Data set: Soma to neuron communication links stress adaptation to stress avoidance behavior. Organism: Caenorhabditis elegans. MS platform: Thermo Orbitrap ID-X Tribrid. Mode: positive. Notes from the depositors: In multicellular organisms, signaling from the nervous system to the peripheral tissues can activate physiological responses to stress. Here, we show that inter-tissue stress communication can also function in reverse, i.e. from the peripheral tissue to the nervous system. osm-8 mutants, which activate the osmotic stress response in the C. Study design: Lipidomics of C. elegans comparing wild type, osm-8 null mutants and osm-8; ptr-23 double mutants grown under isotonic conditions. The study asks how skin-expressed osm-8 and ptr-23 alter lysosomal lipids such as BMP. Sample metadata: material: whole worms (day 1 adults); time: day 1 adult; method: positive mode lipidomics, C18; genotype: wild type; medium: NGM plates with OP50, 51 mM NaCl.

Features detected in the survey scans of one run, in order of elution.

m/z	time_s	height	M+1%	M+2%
643.5295	974	4.7e5	49	-
1308.0338	974	4.5e5	-	-
392.2278	974	3.5e5	-	-
740.5822	974	2.6e5	-	-
668.6187	974	1.7e5	-	-
784.5846	975	5.6e5	47	-
390.2485	975	3.9e5	20	-
352.2328	975	2.4e5	-	-
790.5979	975	2.1e5	-	-
753.5870	975	1.6e5	-	-
672.6500	977	7.0e5	42	-
525.5604	977	5.2e5	39	-
507.5497	977	3.5e5	-	-
448.2903	977	3.5e5	26	-
655.6232	977	3.4e5	-	-
700.6812	977	3.2e5	-	-
676.5297	977	3.2e5	-	-
794.5666	977	3.1e5	42	-
464.2852	977	2.8e5	-	-
764.5552	977	1.9e5	55	-
709.5147	977	1.7e5	-	-
818.6710	978	1.4e6	50	15
800.6526	978	5.6e5	56	-
966.7716	978	4.5e5	-	-
762.5912	978	3.5e5	-	-
348.2379	978	2.3e5	-	-
448.2539	978	1.9e5	-	-
951.7008	978	1.7e5	71	-
679.4305	980	1.7e6	45	-
704.5588	980	1.3e6	42	-
790.6315	980	9.6e5	45	-
724.4885	980	8.3e5	57	-
633.6155	980	4.5e5	-	-
768.5907	980	4.5e5	56	-
575.5033	980	2.7e5	-	-
857.6708	980	2.5e5	60	-
667.5276	980	2.2e5	-	-
770.6059	980	2.2e5	-	-
299.2576	980	2.0e5	-	-
1488.1723	981	1.7e6	92	45
674.5715	981	1.5e6	46	-
766.5716	981	9.7e5	46	-
852.6478	981	3.8e5	68	-
844.6414	981	3.3e5	55	-
831.6937	981	2.9e5	-	-
690.6032	981	2.9e5	53	-
850.6290	981	2.9e5	58	-
860.6844	983	8.2e5	45	-
810.6004	983	7.2e5	54	12
886.7000	983	4.1e5	48	-
744.5462	983	2.5e5	-	-
845.7104	983	2.1e5	54	-
702.6025	983	1.9e5	-	-
1462.1565	984	1.3e6	97	41
824.6130	984	5.5e5	45	-
832.6901	984	4.4e5	56	-
796.6185	984	3.9e5	43	-
740.5819	986	1.9e6	51	-
740.5564	986	8.2e5	39	-
768.6130	986	8.0e5	57	-
1436.1412	986	6.7e5	93	41
761.6160	986	3.8e5	53	-
745.5374	986	2.4e5	-	-
787.6680	987	2.0e6	52	14
624.5559	987	1.3e6	47	-
918.6807	987	2.9e5	59	-
750.5578	989	3.2e5	-	-
648.5560	989	2.8e5	49	-
822.6001	991	1.7e6	54	-
784.7020	991	1.6e6	45	-
770.6518	991	7.0e5	47	-
890.6499	991	6.5e5	47	16
742.6557	991	3.4e5	-	-
433.4766	991	2.9e5	-	-
683.5817	992	1.8e6	42	-
511.5082	992	1.7e6	31	-
726.6238	992	1.5e6	42	-
580.5662	992	7.7e5	40	-
664.5508	992	3.4e5	-	-
562.5549	992	2.5e5	-	-
1474.1572	994	8.3e5	79	39
858.7025	994	6.8e5	63	-
1413.1486	994	6.7e5	101	-
1271.0493	994	6.5e5	-	-
702.5668	994	6.4e5	59	79
840.6464	994	5.9e5	53	-
584.5249	994	4.4e5	-	-
1486.1564	994	4.4e5	86	-
613.5965	994	2.7e5	-	-
697.6815	994	2.0e5	-	-
1340.1441	995	9.7e5	77	50
831.6943	995	8.8e5	56	13
1490.1517	995	6.8e5	125	-
632.5588	995	5.9e5	45	-
655.6344	995	5.2e5	34	-
668.6300	995	4.8e5	-	-
462.2974	995	2.9e5	29	-
589.5553	995	2.7e5	-	-
788.6286	995	2.2e5	-	-
752.5557	997	2.0e6	49	13
790.6317	997	1.2e6	56	-
798.6002	997	1.1e6	53	-
770.6059	997	1.1e6	48	-
768.5894	997	1.1e6	49	-
583.5407	997	7.1e5	-	-
730.6291	997	4.4e5	-	-
731.6111	997	4.2e5	-	-
598.5406	997	4.1e5	-	-
568.5297	997	3.9e5	-	-
1482.1226	997	3.5e5	82	29
465.4664	997	3.4e5	-	-
322.1860	997	1.9e5	-	-
758.2210	998	2.1e6	66	45
570.5454	998	1.9e6	39	-
547.4696	998	6.6e5	38	-
652.5880	998	5.1e5	-	-
1337.0965	998	3.8e5	92	-
339.2890	998	3.5e5	-	-
612.5940	998	2.6e5	-	-
325.2734	998	2.6e5	-	-
626.5359	998	2.3e5	-	-
607.5289	998	1.8e5	-	-
629.5118	1000	6.6e5	50	-
805.6790	1000	3.0e5	55	-
714.5670	1000	2.2e5	-	-
283.1541	1000	1.6e5	-	-
674.5716	1001	1.3e6	43	10
664.5850	1001	8.2e5	44	-
413.2661	1001	7.5e5	27	-
687.6609	1001	5.4e5	-	-
478.3889	1001	5.3e5	-	-
866.6627	1001	4.5e5	56	-
750.5578	1001	4.0e5	-	-
846.6575	1001	2.1e5	51	-
843.6941	1001	1.7e5	-	-
776.5797	1003	1.4e6	44	12
565.5666	1003	9.9e5	40	7
804.6111	1003	7.1e5	52	-
809.6502	1003	6.7e5	53	-
810.6008	1003	3.2e5	-	-
392.2643	1003	2.5e5	-	-
781.5350	1003	2.5e5	54	-
786.6004	1004	1.6e6	52	16
766.5977	1004	1.4e6	51	-
794.6289	1004	6.1e5	58	-
842.6625	1004	5.8e5	60	24
589.5188	1004	4.0e5	38	-
821.6979	1004	3.9e5	-	-
817.6083	1004	3.6e5	40	-
1024.7323	1004	2.8e5	66	-
782.6061	1004	2.6e5	-	-
807.6240	1004	2.6e5	-	-
716.5819	1004	2.5e5	-	-
623.6200	1004	2.2e5	-	-
746.6057	1006	1.9e6	46	14
849.7053	1006	9.7e5	53	-
540.5348	1006	8.7e5	40	-
782.5671	1006	1.8e5	-	-
782.6492	1007	6.2e5	52	-
845.7185	1007	3.5e5	-	-
1479.1906	1007	1.7e5	-	-
1492.1665	1009	1.1e6	91	50
1488.1718	1009	8.0e5	91	59
706.5744	1009	6.9e5	47	-
662.5714	1009	5.0e5	40	-
833.7103	1009	4.9e5	41	-
786.6356	1009	3.8e5	47	-
591.5702	1009	2.9e5	-	-
878.6633	1009	2.8e5	67	-
762.6368	1009	2.3e5	-	-
733.5502	1009	2.2e5	-	-
777.6488	1009	2.0e5	-	-
754.5715	1010	1.5e6	44	-
732.6240	1010	6.5e5	28	-
732.5466	1010	5.3e5	33	-
548.5036	1010	5.1e5	42	-
1462.1562	1010	4.5e5	90	-
874.7000	1010	2.9e5	72	-
875.7312	1010	2.4e5	62	-
1486.1546	1010	2.0e5	107	-
848.6850	1010	1.7e5	-	-
770.6056	1012	5.5e5	-	-
817.7192	1012	3.4e5	-	-
817.6280	1012	2.9e5	-	-
869.6756	1012	2.7e5	66	-
839.6603	1013	8.9e5	47	-
798.6007	1013	6.1e5	51	-
674.5716	1015	1.9e6	51	-
854.6648	1015	5.6e5	57	-
745.6211	1016	7.6e5	49	-
437.3454	1016	5.7e5	-	-
748.5848	1016	5.6e5	47	-
678.5664	1016	5.1e5	56	-
706.5975	1016	3.4e5	-	-
708.5114	1016	3.3e5	-	-
784.6214	1016	2.2e5	-	-
884.6732	1016	2.1e5	-	-
652.5510	1016	1.6e5	-	-
678.6032	1018	4.6e5	-	-
655.5272	1018	4.1e5	-	-
